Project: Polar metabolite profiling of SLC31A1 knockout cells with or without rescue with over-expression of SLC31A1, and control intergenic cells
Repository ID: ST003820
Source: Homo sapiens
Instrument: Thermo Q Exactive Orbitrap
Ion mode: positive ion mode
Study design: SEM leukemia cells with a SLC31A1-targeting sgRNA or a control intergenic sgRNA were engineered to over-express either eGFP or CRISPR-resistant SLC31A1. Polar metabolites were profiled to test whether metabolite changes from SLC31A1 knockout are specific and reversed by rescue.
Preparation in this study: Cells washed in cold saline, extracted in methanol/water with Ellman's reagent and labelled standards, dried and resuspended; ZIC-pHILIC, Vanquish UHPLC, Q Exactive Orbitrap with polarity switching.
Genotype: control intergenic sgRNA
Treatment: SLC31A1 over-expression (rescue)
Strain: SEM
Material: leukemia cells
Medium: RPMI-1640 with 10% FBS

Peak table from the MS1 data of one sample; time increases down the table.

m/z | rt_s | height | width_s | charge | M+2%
145.133 | 535 | 4.2e5 | 22 | - | -
399.032 | 535 | 4.2e5 | 13 | - | -
91.736 | 535 | 4.0e5 | 13 | - | -
125.107 | 535 | 3.7e5 | 129 | - | -
251.124 | 536 | 2.6e6 | 11 | - | -
261.605 | 536 | 2.3e6 | 6 | - | -
133.074 | 536 | 2.2e6 | 10 | - | -
536.118 | 536 | 2.1e6 | 6 | - | -
114.066 | 536 | 1.8e6 | 21 | - | -
515.214 | 536 | 1.8e6 | 8 | - | -
135.096 | 536 | 1.7e6 | 11 | - | -
87.092 | 536 | 1.6e6 | 76 | - | -
405.209 | 536 | 1.6e6 | 14 | - | -
102.128 | 536 | 1.5e6 | 70 | - | -
296.066 | 536 | 1.3e6 | 11 | - | -
666.132 | 536 | 1.1e6 | 14 | - | -
428.113 | 536 | 1.0e6 | 10 | - | -
87.063 | 536 | 8.5e5 | 14 | - | -
318.077 | 536 | 8.5e5 | 13 | - | -
86.096 | 536 | 8.4e5 | 10 | - | -
100.112 | 536 | 8.1e5 | 22 | - | -
71.073 | 536 | 8.0e5 | 11 | - | -
201.050 | 536 | 6.7e5 | 14 | - | -
186.160 | 536 | 5.6e5 | 17 | - | -
71.072 | 536 | 5.2e5 | 10 | - | -
446.123 | 536 | 4.7e5 | 6 | - | -
258.132 | 538 | 1.9e6 | 14 | - | -
258.084 | 538 | 1.9e6 | 8 | - | -
104.103 | 538 | 1.5e6 | 8 | - | -
98.984 | 538 | 1.4e6 | 10 | - | -
431.148 | 538 | 1.4e6 | 8 | - | -
389.180 | 538 | 1.1e6 | 10 | - | -
676.064 | 538 | 9.9e5 | 19 | - | -
290.135 | 538 | 5.9e5 | 13 | - | -
101.017 | 538 | 3.0e5 | 27 | - | -
335.091 | 539 | 1.1e6 | 32 | - | -
356.072 | 539 | 8.4e5 | 30 | - | -
182.033 | 539 | 6.9e5 | 11 | - | -
131.082 | 539 | 3.8e5 | 22 | - | -
133.074 | 541 | 1.5e6 | 6 | - | -
115.123 | 541 | 1.2e6 | 339 | - | -
104.111 | 541 | 7.4e5 | 10 | - | -
267.108 | 541 | 6.5e5 | 25 | - | -
159.076 | 541 | 5.8e5 | 13 | - | -
75.100 | 541 | 4.4e5 | 56 | - | -
84.064 | 541 | 3.4e5 | 29 | - | -
139.050 | 541 | 3.1e5 | 46 | - | -
201.087 | 541 | 2.7e5 | 27 | - | -
144.048 | 543 | 1.1e6 | 30 | - | -
354.039 | 543 | 2.5e5 | 11 | - | -
207.098 | 543 | 2.1e5 | 11 | - | -
139.123 | 544 | 2.4e6 | 112 | - | -
333.106 | 544 | 4.3e5 | 6 | - | -
275.087 | 544 | 2.4e5 | 14 | - | -
113.035 | 544 | 2.3e5 | 13 | - | -
709.128 | 544 | 2.1e5 | 10 | - | -
122.071 | 546 | 2.5e6 | 33 | 1 | -
190.107 | 546 | 1.6e6 | 22 | - | -
141.999 | 546 | 1.5e6 | 13 | - | -
218.113 | 546 | 7.3e5 | 22 | - | -
141.066 | 546 | 6.0e5 | 46 | - | -
217.130 | 546 | 5.4e5 | 13 | - | -
216.098 | 546 | 4.1e5 | 21 | - | -
123.989 | 546 | 3.7e5 | 11 | - | -
278.124 | 546 | 3.5e5 | 13 | - | -
126.066 | 546 | 3.4e5 | 42 | - | -
115.075 | 546 | 2.8e5 | 10 | - | -
214.119 | 546 | 2.7e5 | 35 | - | -
400.245 | 546 | 2.7e5 | 10 | - | -
200.055 | 546 | 2.6e5 | 6 | - | -
245.113 | 546 | 2.4e5 | 13 | - | -
242.113 | 546 | 2.4e5 | 14 | - | -
399.188 | 546 | 2.2e5 | 18 | - | -
144.065 | 546 | 2.1e5 | 10 | - | -
190.071 | 546 | 2.1e5 | 8 | - | -
230.114 | 546 | 1.9e5 | 37 | - | -
193.097 | 547 | 3.9e5 | 14 | - | -
228.098 | 547 | 3.4e5 | 10 | - | -
146.081 | 547 | 3.0e5 | 29 | - | -
270.054 | 547 | 2.5e5 | 30 | - | -
127.050 | 547 | 2.4e5 | 38 | - | -
183.076 | 547 | 2.3e5 | 42 | - | -
186.087 | 547 | 2.2e5 | 13 | - | -
233.113 | 547 | 2.2e5 | 14 | - | -
158.092 | 547 | 1.9e5 | 8 | - | -
227.066 | 547 | 1.8e5 | 8 | - | -
188.103 | 549 | 1.3e6 | 13 | - | -
345.077 | 549 | 7.5e5 | 18 | - | -
377.203 | 549 | 7.4e5 | 13 | - | -
329.145 | 549 | 6.9e5 | 19 | - | -
119.045 | 549 | 4.6e5 | 14 | - | -
502.137 | 549 | 3.8e5 | 14 | - | -
358.072 | 549 | 3.7e5 | 19 | - | -
224.076 | 549 | 3.6e5 | 13 | - | -
237.108 | 549 | 2.6e5 | 6 | - | -
137.071 | 549 | 2.6e5 | 16 | - | -
361.051 | 549 | 2.5e5 | 10 | - | -
431.385 | 549 | 2.1e5 | 11 | - | -
184.108 | 551 | 4.5e5 | 30 | - | -
243.097 | 551 | 4.3e5 | 29 | - | -
197.092 | 551 | 4.3e5 | 30 | - | -
202.180 | 551 | 4.3e5 | 43 | - | -
213.087 | 551 | 4.3e5 | 16 | - | -
153.066 | 551 | 4.1e5 | 30 | - | -
294.054 | 551 | 3.7e5 | 22 | - | -
286.151 | 551 | 3.5e5 | 13 | - | -
284.197 | 551 | 3.3e5 | 14 | - | -
157.097 | 551 | 3.2e5 | 32 | - | -
171.055 | 551 | 2.5e5 | 10 | - | -
184.181 | 551 | 2.4e5 | 16 | - | -
117.139 | 551 | 2.4e5 | 43 | - | -
97.076 | 551 | 1.8e5 | 10 | - | -
339.108 | 552 | 1.8e6 | 11 | 1 | -
72.081 | 552 | 1.6e6 | 45 | - | -
192.039 | 552 | 9.8e5 | 11 | - | -
170.064 | 552 | 4.0e5 | 8 | - | -
128.107 | 552 | 3.9e5 | 22 | - | -
170.050 | 552 | 3.9e5 | 10 | - | -
189.123 | 552 | 3.1e5 | 32 | - | -
207.124 | 552 | 2.6e5 | 16 | - | -
334.139 | 552 | 1.8e5 | 8 | - | -
217.107 | 554 | 3.9e5 | 43 | - | -
137.034 | 554 | 3.1e5 | 14 | - | -
128.082 | 554 | 2.7e5 | 29 | - | -
241.082 | 554 | 2.4e5 | 11 | - | -
141.051 | 554 | 2.3e5 | 11 | - | -
325.127 | 554 | 1.8e5 | 11 | - | -
130.044 | 555 | 2.0e6 | 8 | - | -
130.043 | 555 | 1.1e6 | 8 | - | -
147.123 | 555 | 8.1e5 | 19 | - | -
110.027 | 555 | 7.6e5 | 14 | - | -
316.127 | 555 | 7.2e5 | 11 | - | -
304.161 | 555 | 5.4e5 | 16 | - | -
374.131 | 555 | 3.3e5 | 11 | - | -
667.124 | 555 | 2.8e5 | 13 | - | -
107.060 | 555 | 1.9e5 | 33 | - | -
235.634 | 557 | 1.9e6 | 14 | 2 | -
229.118 | 557 | 1.2e6 | 18 | - | -
130.089 | 557 | 9.3e5 | 13 | - | -
147.095 | 557 | 7.2e5 | 14 | - | -
185.032 | 557 | 6.7e5 | 10 | - | -
191.040 | 557 | 5.5e5 | 13 | - | -
141.139 | 557 | 4.9e5 | 45 | - | -
130.039 | 557 | 4.3e5 | 18 | - | -
172.116 | 557 | 3.8e5 | 43 | - | -
152.031 | 557 | 3.5e5 | 19 | - | -
200.103 | 557 | 2.9e5 | 34 | - | -
690.114 | 557 | 2.8e5 | 13 | - | -
130.054 | 558 | 2.5e6 | 19 | - | -
131.047 | 558 | 1.7e6 | 14 | - | -
130.056 | 558 | 1.3e6 | 13 | - | -
130.010 | 558 | 1.1e6 | 13 | - | -
332.562 | 558 | 9.6e5 | 14 | - | -
151.048 | 558 | 7.7e5 | 10 | - | -
230.186 | 558 | 7.0e5 | 32 | - | -
130.058 | 558 | 6.7e5 | 18 | - | -
768.091 | 558 | 5.9e5 | 13 | 1 | -
686.098 | 558 | 5.7e5 | 13 | - | -
358.164 | 558 | 4.5e5 | 11 | - | -
130.087 | 558 | 4.4e5 | 13 | - | -
155.106 | 558 | 3.2e5 | 45 | - | -
187.144 | 558 | 3.1e5 | 42 | - | -
215.223 | 558 | 2.9e5 | 22 | - | -
195.038 | 558 | 2.7e5 | 13 | - | -
124.041 | 558 | 2.3e5 | 22 | - | -
73.901 | 558 | 2.1e5 | 11 | - | -
470.261 | 560 | 8.3e5 | 13 | - | -
73.790 | 560 | 7.5e5 | 13 | - | -
542.068 | 560 | 6.5e5 | 11 | - | -
73.789 | 560 | 5.7e5 | 14 | - | -
112.039 | 560 | 5.2e5 | 16 | - | -
168.077 | 560 | 4.1e5 | 21 | - | -
210.072 | 560 | 3.0e5 | 11 | - | -
428.037 | 560 | 2.6e5 | 14 | - | -
85.028 | 560 | 2.5e5 | 13 | - | -
177.123 | 560 | 1.9e5 | 11 | - | -
82.065 | 560 | 1.9e5 | 30 | - | -
158.165 | 562 | 1.3e6 | 89 | - | -
112.112 | 562 | 1.1e6 | 40 | - | -
147.124 | 562 | 9.5e5 | 16 | - | -
272.172 | 562 | 9.1e5 | 27 | - | -
190.118 | 562 | 8.4e5 | 14 | - | -
147.086 | 562 | 7.5e5 | 16 | - | -
225.054 | 562 | 4.7e5 | 19 | - | -
130.061 | 562 | 3.5e5 | 22 | - | -
85.052 | 562 | 3.5e5 | 13 | - | -
139.018 | 562 | 3.2e5 | 40 | - | -
114.111 | 562 | 2.6e5 | 42 | - | -
236.076 | 562 | 2.4e5 | 14 | - | -
73.901 | 562 | 2.2e5 | 13 | - | -
348.140 | 562 | 1.9e5 | 14 | - | -
116.126 | 562 | 1.9e5 | 18 | - | -
91.736 | 562 | 1.8e5 | 14 | - | -
147.068 | 563 | 1.5e6 | 16 | - | -
251.036 | 563 | 7.3e5 | 10 | - | -
329.193 | 563 | 4.4e5 | 14 | - | -
130.033 | 563 | 4.1e5 | 11 | - | -
108.011 | 563 | 3.9e5 | 13 | - | -
147.090 | 563 | 3.8e5 | 14 | - | -
130.062 | 563 | 3.6e5 | 14 | - | -
